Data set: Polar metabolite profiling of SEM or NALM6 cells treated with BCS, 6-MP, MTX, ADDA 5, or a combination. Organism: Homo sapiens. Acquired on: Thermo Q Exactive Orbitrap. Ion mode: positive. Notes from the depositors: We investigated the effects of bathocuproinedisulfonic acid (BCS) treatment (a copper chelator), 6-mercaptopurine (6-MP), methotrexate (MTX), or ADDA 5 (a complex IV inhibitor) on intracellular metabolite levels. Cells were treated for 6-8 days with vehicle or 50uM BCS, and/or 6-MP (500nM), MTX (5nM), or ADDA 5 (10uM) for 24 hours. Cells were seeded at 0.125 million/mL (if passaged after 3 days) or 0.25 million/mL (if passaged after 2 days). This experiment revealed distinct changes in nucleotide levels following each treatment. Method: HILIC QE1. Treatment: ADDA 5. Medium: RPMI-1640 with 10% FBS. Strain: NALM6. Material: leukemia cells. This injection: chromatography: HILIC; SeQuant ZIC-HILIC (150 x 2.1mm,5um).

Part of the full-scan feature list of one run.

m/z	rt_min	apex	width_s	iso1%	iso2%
287.087	9.30	1.8e5	10	-	-
144.029	9.30	1.8e5	8	-	-
433.039	9.30	1.8e5	13	-	-
157.013	9.30	1.7e5	8	-	-
615.153	9.30	1.7e5	14	-	-
217.082	9.30	1.7e5	44	-	-
323.108	9.30	1.7e5	21	-	-
189.087	9.30	1.7e5	19	-	-
193.060	9.30	1.7e5	23	-	-
286.055	9.30	1.6e5	15	-	-
425.053	9.30	1.6e5	15	-	-
276.119	9.30	1.6e5	21	-	-
183.076	9.30	1.6e5	97	-	-
178.122	9.30	1.6e5	101	-	-
200.055	9.30	1.6e5	16	-	-
326.107	9.30	1.6e5	19	-	-
426.124	9.30	1.5e5	21	-	-
241.081	9.30	1.5e5	36	-	-
451.050	9.30	1.5e5	13	-	-
312.092	9.30	1.5e5	23	-	-
188.055	9.30	1.5e5	31	-	-
255.008	9.30	1.5e5	26	-	-
427.087	9.30	1.4e5	23	-	-
301.066	9.30	1.4e5	21	-	-
433.108	9.30	1.3e5	28	-	-
316.065	9.30	1.3e5	34	-	-
208.081	9.30	1.3e5	19	-	-
366.103	9.30	1.3e5	15	-	-
307.076	9.30	1.3e5	15	-	-
331.076	9.30	1.2e5	31	-	-
173.055	9.30	1.2e5	24	-	-
463.119	9.30	1.2e5	10	-	-
267.083	9.30	1.2e5	110	-	-
378.103	9.30	1.2e5	18	-	-
209.076	9.30	1.2e5	15	-	-
156.065	9.30	1.1e5	47	-	-
169.977	9.30	1.1e5	18	-	-
175.071	9.30	1.1e5	48	-	-
364.087	9.30	1.1e5	34	-	-
249.071	9.30	1.1e5	31	-	-
151.086	9.30	1.0e5	13	-	-
152.070	9.30	1.0e5	47	-	-
272.076	9.30	1.0e5	32	-	-
231.061	9.30	1.0e5	21	-	-
235.056	9.30	9.8e4	16	-	-
376.086	9.30	9.3e4	11	-	-
396.113	9.30	9.3e4	15	-	-
147.028	9.30	9.1e4	34	-	-
550.124	9.30	9.1e4	15	-	-
335.097	9.30	9.1e4	32	-	-
356.082	9.30	9.0e4	19	-	-
274.092	9.30	8.9e4	19	-	-
261.060	9.30	8.8e4	8	-	-
154.990	9.30	8.8e4	18	-	-
206.102	9.30	8.6e4	18	-	-
312.126	9.30	7.4e4	21	-	-
243.050	9.33	1.7e5	23	-	-
206.044	9.33	1.4e5	31	-	-
239.138	9.33	1.1e5	18	-	-
317.097	9.33	1.1e5	40	-	-
240.050	9.33	1.1e5	28	-	-
182.044	9.33	1.0e5	44	-	-
282.116	9.33	8.7e4	19	-	-
118.050	9.33	8.7e4	13	-	-
420.113	9.36	8.1e4	32	-	-
380.118	9.38	1.3e5	23	-	-
163.071	9.38	9.9e4	39	-	-
270.060	9.38	8.5e4	19	-	-
158.044	9.41	7.0e5	21	-	-
203.066	9.41	6.8e5	24	-	-
214.071	9.41	6.4e5	26	-	-
257.076	9.41	6.0e5	16	-	-
368.082	9.41	6.0e5	13	-	-
230.065	9.41	5.6e5	32	-	-
206.066	9.41	5.4e5	21	-	-
168.029	9.41	5.2e5	13	-	-
248.076	9.41	5.0e5	19	-	-
380.167	9.41	4.1e5	28	-	-
259.092	9.41	4.0e5	18	-	-
233.076	9.41	3.9e5	13	-	-
208.045	9.41	3.7e5	29	-	-
407.129	9.41	3.5e5	24	-	-
195.076	9.41	3.4e5	34	-	-
239.066	9.41	3.4e5	13	-	-
247.093	9.41	3.4e5	15	-	-
164.055	9.41	3.4e5	21	-	-
290.086	9.41	3.3e5	26	-	-
406.059	9.41	3.3e5	11	-	-
164.103	9.41	3.1e5	13	-	-
401.103	9.41	3.0e5	8	-	-
186.040	9.41	3.0e5	13	-	-
405.113	9.41	2.9e5	18	-	-
202.071	9.41	2.9e5	44	-	-
757.088	9.41	2.9e5	7	-	-
268.102	9.41	2.7e5	31	-	-
285.071	9.41	2.7e5	11	-	-
348.055	9.41	2.6e5	11	-	-
338.119	9.41	2.5e5	18	-	-
362.069	9.41	2.5e5	28	-	-
177.065	9.41	2.5e5	36	-	-
306.082	9.41	2.3e5	13	-	-
192.086	9.41	2.3e5	32	-	-
215.066	9.41	2.1e5	29	-	-
349.087	9.41	2.1e5	16	-	-
396.199	9.41	2.0e5	42	-	-
408.113	9.41	2.0e5	13	-	-
423.124	9.41	1.9e5	26	-	-
338.071	9.41	1.9e5	46	-	-
403.118	9.41	1.9e5	42	-	-
470.113	9.41	1.9e5	18	-	-
495.109	9.41	1.9e5	8	-	-
363.054	9.41	1.8e5	28	-	-
335.108	9.41	1.8e5	18	-	-
965.099	9.41	1.8e5	7	-	-
289.055	9.41	1.8e5	18	-	-
383.092	9.41	1.7e5	8	-	-
449.091	9.41	1.7e5	11	-	-
279.118	9.41	1.7e5	24	-	-
141.018	9.41	1.5e5	23	-	-
350.157	9.41	1.5e5	19	-	-
307.113	9.41	1.5e5	26	-	-
343.113	9.41	1.4e5	23	-	-
356.129	9.41	1.4e5	7	-	-
236.124	9.41	1.4e5	18	-	-
309.129	9.41	1.4e5	16	-	-
349.053	9.41	1.3e5	8	-	-
419.113	9.41	1.3e5	47	-	-
513.119	9.41	1.3e5	11	-	-
362.157	9.41	1.2e5	40	-	-
389.118	9.41	1.2e5	24	-	-
205.191	9.41	1.2e5	49	-	-
320.097	9.41	1.2e5	28	-	-
452.103	9.41	1.2e5	21	-	-
350.107	9.41	1.2e5	18	-	-
361.087	9.41	1.2e5	31	-	-
394.097	9.41	1.2e5	7	-	-
150.076	9.41	1.2e5	19	-	-
390.102	9.41	1.1e5	29	-	-
537.191	9.41	1.1e5	28	-	-
333.064	9.41	1.1e5	23	-	-
210.039	9.41	1.1e5	18	-	-
192.069	9.41	1.0e5	21	-	-
262.103	9.41	9.9e4	28	-	-
170.081	9.41	8.5e4	49	-	-
231.011	9.52	5.0e5	13	-	-
387.103	9.52	1.3e5	28	-	-
226.055	9.52	1.2e5	16	-	-
203.062	9.52	7.9e4	33	-	-
356.167	9.52	7.6e4	62	-	-
288.071	9.55	6.9e5	11	-	-
390.064	9.55	5.9e5	18	15	-
337.087	9.55	5.6e5	24	-	-
213.087	9.55	4.4e5	24	-	-
186.062	9.55	3.8e5	15	-	-
213.048	9.55	3.5e5	18	-	-
141.040	9.55	3.2e5	13	-	-
318.080	9.55	3.0e5	32	-	-
451.119	9.55	3.0e5	23	-	-
313.124	9.55	2.8e5	16	-	-
444.078	9.55	2.3e5	11	-	-
355.097	9.55	1.9e5	15	-	-
244.045	9.55	1.7e5	16	-	-
469.130	9.55	1.7e5	11	-	-
294.129	9.55	1.6e5	21	-	-
344.058	9.55	1.6e5	24	-	-
300.069	9.55	1.4e5	18	-	-
381.113	9.55	1.4e5	18	-	-
367.098	9.55	1.3e5	20	-	-
353.107	9.55	1.2e5	16	-	-
340.106	9.55	1.1e5	19	-	-
377.119	9.55	1.1e5	40	-	-
338.157	9.55	1.1e5	62	-	-
197.092	9.55	1.0e5	60	-	-
761.586	9.55	1.0e5	16	-	-
362.108	9.55	9.8e4	24	-	-
364.098	9.55	9.7e4	26	-	-
378.169	9.55	9.4e4	36	-	-
128.070	9.55	9.3e4	18	-	-
424.108	9.55	9.1e4	31	-	-
203.102	9.55	9.0e4	15	-	-
426.068	9.55	8.9e4	11	-	-
194.044	9.55	8.2e4	63	-	-
348.092	9.55	8.1e4	28	-	-
228.050	9.55	7.7e4	44	-	-
169.097	9.55	7.2e4	54	-	-
492.007	9.55	6.7e4	18	-	-
226.071	9.55	6.4e4	21	-	-
132.102	9.55	6.3e4	41	-	-
113.046	9.55	6.2e4	11	-	-
168.069	9.55	6.0e4	8	-	-
281.098	9.55	5.8e4	13	-	-
249.108	9.57	5.5e5	24	-	-
361.124	9.57	1.9e5	20	-	-
425.140	9.57	1.5e5	23	-	-
379.134	9.57	1.3e5	21	-	-
359.069	9.57	1.1e5	15	-	-
314.050	9.57	1.0e5	26	-	-
169.060	9.57	7.7e4	59	-	-
166.108	9.57	7.3e4	63	-	-
72.081	9.57	7.0e4	63	-	-
